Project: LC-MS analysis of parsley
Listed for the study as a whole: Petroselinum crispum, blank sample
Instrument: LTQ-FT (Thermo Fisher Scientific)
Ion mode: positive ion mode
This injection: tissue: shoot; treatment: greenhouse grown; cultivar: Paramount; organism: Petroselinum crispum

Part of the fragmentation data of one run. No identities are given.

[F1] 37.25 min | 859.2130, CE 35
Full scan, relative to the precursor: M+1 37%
strong (>30%): 727.013 696.876 449.288
medium (5-30%): 535.075 841.041 287.072 271.000 431.180 433.235 329.069 678.987 739.435 520.522 730.105 677.512 412.657 721.487 733.289 766.152 611.618 841.867 750.134

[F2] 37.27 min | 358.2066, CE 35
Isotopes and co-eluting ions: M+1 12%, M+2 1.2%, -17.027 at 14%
strong (>30%): 341.081

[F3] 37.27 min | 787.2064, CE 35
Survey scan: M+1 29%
strong (>30%): 287.035

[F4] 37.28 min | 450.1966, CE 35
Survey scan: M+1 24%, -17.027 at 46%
strong (>30%): 432.278 167.099 415.150 397.190 433.010 288.139 373.269 414.292
medium (5-30%): 172.952 378.914 287.187 289.174 171.122 169.145 139.149 434.062 230.922 271.245 312.009 317.231 272.213 310.722

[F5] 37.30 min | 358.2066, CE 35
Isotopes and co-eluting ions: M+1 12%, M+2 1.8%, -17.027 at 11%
strong (>30%): 341.163

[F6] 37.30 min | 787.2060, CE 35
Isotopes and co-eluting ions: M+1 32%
strong (>30%): 287.092

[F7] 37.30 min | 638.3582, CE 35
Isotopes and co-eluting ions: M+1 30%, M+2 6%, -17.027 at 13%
strong (>30%): 459.202

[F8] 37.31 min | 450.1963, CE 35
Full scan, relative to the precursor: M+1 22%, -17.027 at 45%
strong (>30%): 432.195 288.217 167.079 414.298 415.168
medium (5-30%): 260.155 397.053 433.133 372.977 392.394 361.122 187.841 285.238 289.233 259.225 385.269 396.407 401.980 318.245 349.857 225.172 395.434

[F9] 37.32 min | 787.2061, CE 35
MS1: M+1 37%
strong (>30%): 287.043

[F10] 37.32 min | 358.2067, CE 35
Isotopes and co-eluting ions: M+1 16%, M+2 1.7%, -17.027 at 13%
strong (>30%): 341.101

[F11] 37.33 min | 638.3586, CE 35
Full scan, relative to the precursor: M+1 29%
strong (>30%): 459.194
weak (<5%): 415.320 371.258

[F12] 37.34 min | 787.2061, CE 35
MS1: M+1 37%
strong (>30%): 287.068 288.034

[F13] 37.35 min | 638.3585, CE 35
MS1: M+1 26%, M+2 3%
strong (>30%): 459.203
weak (<5%): 415.301 371.216

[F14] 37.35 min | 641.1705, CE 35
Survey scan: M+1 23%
strong (>30%): 461.253 459.257 460.236
medium (5-30%): 597.464 572.403 479.269
weak (<5%): 511.769 612.501 579.709 623.061 537.357 379.314 623.700 442.819 401.178 397.362 341.021

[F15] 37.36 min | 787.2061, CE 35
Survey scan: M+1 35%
strong (>30%): 287.059 288.140

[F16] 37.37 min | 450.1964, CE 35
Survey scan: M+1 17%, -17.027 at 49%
strong (>30%): 432.324
medium (5-30%): 288.104 414.822 287.185 167.062 311.197 423.347 425.448 330.064 419.194 396.445 231.064 145.138 420.244 250.118 349.359 258.963 294.081 333.377 271.917 397.217 345.866

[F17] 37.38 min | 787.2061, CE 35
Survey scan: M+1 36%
strong (>30%): 287.144 288.076

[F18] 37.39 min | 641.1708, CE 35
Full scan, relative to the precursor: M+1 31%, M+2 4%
strong (>30%): 461.230 459.436
medium (5-30%): 460.237 622.708
weak (<5%): 442.884 308.895 267.214 465.313

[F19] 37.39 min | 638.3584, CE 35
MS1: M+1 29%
strong (>30%): 460.286 459.156
medium (5-30%): 621.392 315.183 416.281 622.350
weak (<5%): 492.317 619.386 602.988 572.524 430.962 442.251 477.116 463.063 481.403

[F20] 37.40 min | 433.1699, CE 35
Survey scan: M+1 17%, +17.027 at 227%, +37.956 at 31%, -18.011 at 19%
strong (>30%): 349.198 405.260 415.262 271.151 389.317 359.188 414.376 379.337
medium (5-30%): 259.251 406.035 387.098 295.038 361.020 380.369 374.119 139.133 423.835 167.202 333.296 321.048 277.076 229.169

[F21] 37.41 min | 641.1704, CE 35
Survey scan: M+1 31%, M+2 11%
strong (>30%): 461.399
medium (5-30%): 459.220 460.273 596.565 603.112 623.417 478.763
weak (<5%): 621.980 449.195 462.461 614.374

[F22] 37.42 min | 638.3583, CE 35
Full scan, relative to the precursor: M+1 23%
strong (>30%): 460.210 459.197
medium (5-30%): 621.447 491.278 619.241 409.167 425.063 223.199 603.049 451.223
weak (<5%): 492.158 315.147 541.561 445.462 573.257 272.142 579.053 314.138 591.359 397.179 263.236 585.843

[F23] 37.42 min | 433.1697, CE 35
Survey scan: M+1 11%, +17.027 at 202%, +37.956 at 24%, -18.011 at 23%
strong (>30%): 349.191 415.222 414.373 374.260 404.997 271.106
medium (5-30%): 423.905 139.010 377.204 297.068 373.239 387.247 375.318 397.259 399.743 406.191 416.153 316.960 389.158 369.127 212.213 328.952

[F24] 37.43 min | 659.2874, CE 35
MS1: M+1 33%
strong (>30%): 497.338 641.426 640.298
medium (5-30%): 496.273 478.286 527.139 479.138 460.338 483.248 571.242 608.340 539.256 623.230 517.916 642.134 510.242 622.105 321.090 610.131
weak (<5%): 615.087 498.349 511.409

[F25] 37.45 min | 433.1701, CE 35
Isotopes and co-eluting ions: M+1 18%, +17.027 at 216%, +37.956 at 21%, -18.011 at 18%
strong (>30%): 349.150 405.071 415.263 406.099 294.879
medium (5-30%): 361.200 376.998 296.037 387.122 389.270 372.941 367.243 392.187 351.250 375.120 271.106 347.273 424.422 312.843 365.074 386.197 303.314

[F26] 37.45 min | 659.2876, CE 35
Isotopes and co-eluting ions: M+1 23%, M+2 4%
strong (>30%): 497.364 641.349 640.667
medium (5-30%): 496.113 460.343 539.629
weak (<5%): 615.217 359.007 479.489 639.883 485.051 598.407 527.273 650.621 329.065 339.086 488.108 286.300 520.843 597.403 467.264 321.061

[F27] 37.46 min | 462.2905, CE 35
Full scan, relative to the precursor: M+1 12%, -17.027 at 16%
strong (>30%): 445.344

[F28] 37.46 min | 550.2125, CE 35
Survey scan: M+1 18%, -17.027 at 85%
strong (>30%): 371.090 377.132 532.657 531.906
medium (5-30%): 233.022 342.131 341.094 515.220 373.260 530.987 394.141 387.218 491.293 514.318 406.468 394.848 497.057 297.099 263.043 214.851 489.284 358.825

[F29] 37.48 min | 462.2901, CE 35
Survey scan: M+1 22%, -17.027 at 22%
strong (>30%): 445.178

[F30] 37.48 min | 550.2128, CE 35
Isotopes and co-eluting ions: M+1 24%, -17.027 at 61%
strong (>30%): 377.014 371.241 532.423
medium (5-30%): 531.225 515.096 233.034 342.062 341.069 300.830 540.972 514.165 387.225 505.441 372.969 394.812 497.033 388.306 411.142 458.238 410.146
weak (<5%): 489.338 214.837

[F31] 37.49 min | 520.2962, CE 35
strong (>30%): 341.144

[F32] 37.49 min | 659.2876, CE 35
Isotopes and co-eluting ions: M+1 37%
strong (>30%): 497.292 641.223
medium (5-30%): 496.264 640.192 478.131 508.680 521.041 498.369 482.925 615.455 495.129
weak (<5%): 476.310 444.267 539.378 622.001 346.387 389.102 623.424 605.234 486.150 284.063 373.115

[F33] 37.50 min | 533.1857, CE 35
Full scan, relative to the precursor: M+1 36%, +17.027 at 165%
strong (>30%): 515.302 285.048 371.128 357.320 489.505
medium (5-30%): 498.155 475.201 379.192 353.121 487.328 488.348 404.009 485.056 417.347 185.105 377.282 497.107 253.105 447.150 415.966 212.828 473.362

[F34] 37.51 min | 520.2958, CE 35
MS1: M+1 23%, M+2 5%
strong (>30%): 341.101

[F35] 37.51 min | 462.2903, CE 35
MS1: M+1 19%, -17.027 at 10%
strong (>30%): 445.228

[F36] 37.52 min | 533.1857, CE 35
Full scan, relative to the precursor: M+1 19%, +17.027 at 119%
strong (>30%): 285.022 357.332 515.230
medium (5-30%): 353.326 394.234 521.371 496.988 399.309 369.139 401.276 309.088 278.301 467.308 402.967 370.748 516.398 475.272 457.750 471.091 429.284 425.165 350.945

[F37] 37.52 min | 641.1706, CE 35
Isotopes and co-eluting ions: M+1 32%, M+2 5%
strong (>30%): 481.300
medium (5-30%): 461.518
weak (<5%): 462.477 523.623 624.288 625.284

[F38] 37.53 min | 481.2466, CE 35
strong (>30%): 463.114 403.189 361.218 319.111 349.304
medium (5-30%): 433.228 437.117 445.024 453.170 317.144 404.132 464.228 399.943 472.096 362.216 296.085
weak (<5%): 291.299 301.169 379.169 366.210 373.283 421.251

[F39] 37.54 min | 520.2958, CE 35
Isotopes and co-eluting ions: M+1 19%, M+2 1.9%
strong (>30%): 341.117

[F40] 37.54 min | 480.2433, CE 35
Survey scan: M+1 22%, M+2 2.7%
strong (>30%): 318.116 462.239 317.045
medium (5-30%): 398.914 349.035 403.164 427.141 295.027 463.202 258.908 444.307 269.038 445.141 319.213 282.907 265.014 414.235 369.052 448.157 257.937 364.735 426.342

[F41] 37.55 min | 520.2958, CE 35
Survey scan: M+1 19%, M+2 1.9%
strong (>30%): 342.182 341.283

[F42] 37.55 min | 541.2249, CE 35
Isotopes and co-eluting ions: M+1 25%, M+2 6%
strong (>30%): 333.239 379.236 499.294 523.216 481.214 351.133
medium (5-30%): 378.132 427.012 496.231 510.913 522.120 463.184 505.171 453.048 245.193 479.463 421.266 409.203 524.359 493.094 306.936 500.355

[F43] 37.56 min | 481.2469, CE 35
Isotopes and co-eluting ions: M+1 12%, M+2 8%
strong (>30%): 463.098 319.050 361.142 349.181 403.122
medium (5-30%): 437.023 433.118 317.050 421.128 318.062 464.125 352.225 472.285 445.122 427.101 404.237 445.936 400.070 435.119 409.378 375.200 391.338

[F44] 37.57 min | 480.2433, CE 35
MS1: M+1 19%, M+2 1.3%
strong (>30%): 318.208 317.133
medium (5-30%): 426.816 462.165 294.841 398.845 422.235 403.257 319.331 349.186 463.162 445.051 369.106 417.002 408.193 361.251
weak (<5%): 420.282 171.124 435.261 333.120 414.305 313.192

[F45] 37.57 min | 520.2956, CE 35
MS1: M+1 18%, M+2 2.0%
strong (>30%): 342.185 341.123

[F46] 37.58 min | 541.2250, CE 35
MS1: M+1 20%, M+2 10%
strong (>30%): 523.145 333.247 379.212 499.197 493.271
medium (5-30%): 421.274 351.184 505.147 511.110 481.261 475.318 463.294 451.292 391.203 409.278 427.114 508.284 420.431 524.393 348.992
weak (<5%): 494.807 334.014

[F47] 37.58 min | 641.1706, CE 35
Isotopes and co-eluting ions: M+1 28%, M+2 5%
strong (>30%): 481.276 480.208
medium (5-30%): 479.049 624.182 318.079 260.169 625.183 461.165
weak (<5%): 269.176 375.035 519.386 523.414 342.113 510.323 466.504 493.400

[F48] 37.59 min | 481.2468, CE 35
strong (>30%): 463.070 319.215 349.238
medium (5-30%): 361.047 403.152 445.186 317.171 433.146 399.990 318.005 404.169 437.105 454.397 171.112 448.677 409.063 295.274 350.196
weak (<5%): 406.045 472.451 407.130 301.117

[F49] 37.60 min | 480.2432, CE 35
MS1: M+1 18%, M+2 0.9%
strong (>30%): 318.184 317.228 462.151
medium (5-30%): 295.039 426.794 398.938 369.030 444.391 422.080 259.190 361.254 445.203 463.212 319.281 408.132 283.053 457.847 471.914 214.036
weak (<5%): 311.953 293.108 427.429

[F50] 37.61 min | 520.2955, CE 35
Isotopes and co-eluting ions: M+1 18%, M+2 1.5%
strong (>30%): 342.147 341.154
weak (<5%): 177.062

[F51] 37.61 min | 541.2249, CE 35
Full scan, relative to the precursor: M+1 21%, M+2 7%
strong (>30%): 333.208 379.251 523.247
medium (5-30%): 351.219 493.317 403.092 481.280 421.243 427.118 463.196 420.370 499.402 378.228 482.183
weak (<5%): 522.206 409.048 451.135 307.143 364.898 508.117 453.256 437.244

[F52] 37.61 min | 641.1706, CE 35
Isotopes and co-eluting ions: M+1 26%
strong (>30%): 480.137 479.167 624.209 481.292
medium (5-30%): 318.198 317.196 625.281 260.125 510.359 606.619 483.498 460.819
weak (<5%): 461.422 374.231 360.230 502.219 320.011 384.205

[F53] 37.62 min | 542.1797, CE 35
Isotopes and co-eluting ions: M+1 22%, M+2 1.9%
strong (>30%): 524.126 506.154
medium (5-30%): 333.250 379.255 377.203 523.346 380.267 395.270 351.248 334.239
weak (<5%): 394.656 499.278 493.707 431.188

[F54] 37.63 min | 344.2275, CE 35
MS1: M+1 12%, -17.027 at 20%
strong (>30%): 327.175
weak (<5%): 164.995 147.048

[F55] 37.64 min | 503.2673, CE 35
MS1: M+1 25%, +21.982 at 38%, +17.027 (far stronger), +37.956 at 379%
strong (>30%): 485.247 340.980 191.103
medium (5-30%): 209.142 323.227 494.413 457.206 374.237 453.382 371.319 339.801 382.389 410.357 467.651 429.254 439.184 237.161 416.230 295.235 311.107 400.370 356.171

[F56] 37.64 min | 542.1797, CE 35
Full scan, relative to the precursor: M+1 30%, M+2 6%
strong (>30%): 524.043 506.135
medium (5-30%): 379.285 333.222 377.192 395.120
weak (<5%): 334.350 380.301 431.059 351.329

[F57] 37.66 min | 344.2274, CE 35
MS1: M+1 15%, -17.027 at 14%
strong (>30%): 327.119
weak (<5%): 165.080 147.010

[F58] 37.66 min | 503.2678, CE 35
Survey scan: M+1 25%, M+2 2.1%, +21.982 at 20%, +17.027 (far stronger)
strong (>30%): 485.169
medium (5-30%): 341.201 338.963 371.073 459.201 191.126 368.239 457.250 422.103 349.102 416.777 347.334 261.228 410.773 335.106 343.246 467.006 435.130 400.065 320.147 296.082 330.928

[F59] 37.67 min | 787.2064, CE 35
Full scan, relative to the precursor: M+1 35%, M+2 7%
strong (>30%): 287.046

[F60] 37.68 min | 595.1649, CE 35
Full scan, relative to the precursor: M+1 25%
strong (>30%): 578.146
medium (5-30%): 560.095 458.176 530.235 512.094 476.228 542.222
weak (<5%): 457.128 500.171 524.158 434.200 482.207 475.270

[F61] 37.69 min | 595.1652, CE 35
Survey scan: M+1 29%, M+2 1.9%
strong (>30%): 577.107 457.109
medium (5-30%): 559.188 529.210 475.082 511.098 541.101 433.020 499.144 523.257
weak (<5%): 271.082 481.212

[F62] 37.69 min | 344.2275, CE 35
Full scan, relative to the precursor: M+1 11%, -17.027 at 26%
strong (>30%): 327.132
weak (<5%): 165.101

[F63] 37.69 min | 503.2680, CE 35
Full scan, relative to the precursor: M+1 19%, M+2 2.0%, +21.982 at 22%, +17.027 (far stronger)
strong (>30%): 485.237 340.988
medium (5-30%): 371.387 467.464 457.299 208.940 302.226 459.077 323.223 212.875 420.457 488.146 232.118 176.986 455.387 317.123 308.919 252.212
weak (<5%): 218.232 338.315 473.169 374.223
